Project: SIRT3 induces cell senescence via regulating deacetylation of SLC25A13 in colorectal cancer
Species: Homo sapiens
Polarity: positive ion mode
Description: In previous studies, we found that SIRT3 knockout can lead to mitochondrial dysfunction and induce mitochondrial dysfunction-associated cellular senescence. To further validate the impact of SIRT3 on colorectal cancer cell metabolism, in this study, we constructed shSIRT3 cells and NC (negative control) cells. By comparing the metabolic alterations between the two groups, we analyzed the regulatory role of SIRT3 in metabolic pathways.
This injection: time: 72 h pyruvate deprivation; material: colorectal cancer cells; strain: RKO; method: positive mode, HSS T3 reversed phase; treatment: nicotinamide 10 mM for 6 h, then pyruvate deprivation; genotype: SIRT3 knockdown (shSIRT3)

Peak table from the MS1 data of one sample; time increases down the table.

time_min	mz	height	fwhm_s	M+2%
13.44	178.1218	5.2e5	4	-
13.44	171.1482	4.9e5	8	-
13.44	391.2816	3.8e5	8	-
13.46	354.3345	5.9e6	4	-
13.46	330.2441	1.6e6	4	-
13.46	312.3242	6.5e5	5	-
13.46	134.0955	5.6e5	4	-
13.47	701.5545	3.7e6	4	-
13.47	502.2881	3.5e6	4	-
13.47	675.5393	3.4e6	4	-
13.47	546.3523	3.0e6	5	-
13.47	508.3371	2.5e6	4	-
13.47	212.1421	1.2e6	3	-
13.47	152.0559	1.1e6	5	-
13.47	226.1577	7.8e5	3	-
13.49	133.5294	6.0e6	3	-
13.49	137.9977	5.8e6	3	-
13.49	114.0162	5.4e6	3	-
13.49	99.5311	5.3e6	3	-
13.49	524.3683	5.2e6	5	-
13.49	208.0382	4.8e6	3	-
13.49	178.9897	4.8e6	6	-
13.49	125.9857	4.4e6	3	-
13.49	454.2902	4.3e6	6	-
13.49	188.9775	4.2e6	3	-
13.49	112.9664	4.1e6	3	-
13.49	108.0227	4.0e6	7	-
13.49	290.1266	3.9e6	3	-
13.49	268.6159	3.9e6	3	-
13.49	100.5099	3.7e6	5	-
13.49	466.3267	3.7e6	5	-
13.49	280.1430	3.6e6	3	-
13.49	133.0325	3.4e6	3	-
13.49	165.9899	3.4e6	3	-
13.49	265.2510	3.4e6	4	-
13.49	201.9746	3.1e6	6	-
13.49	836.5384	3.1e6	5	-
13.49	185.0064	3.0e6	3	-
13.49	113.5181	2.9e6	3	-
13.49	339.2873	2.8e6	6	-
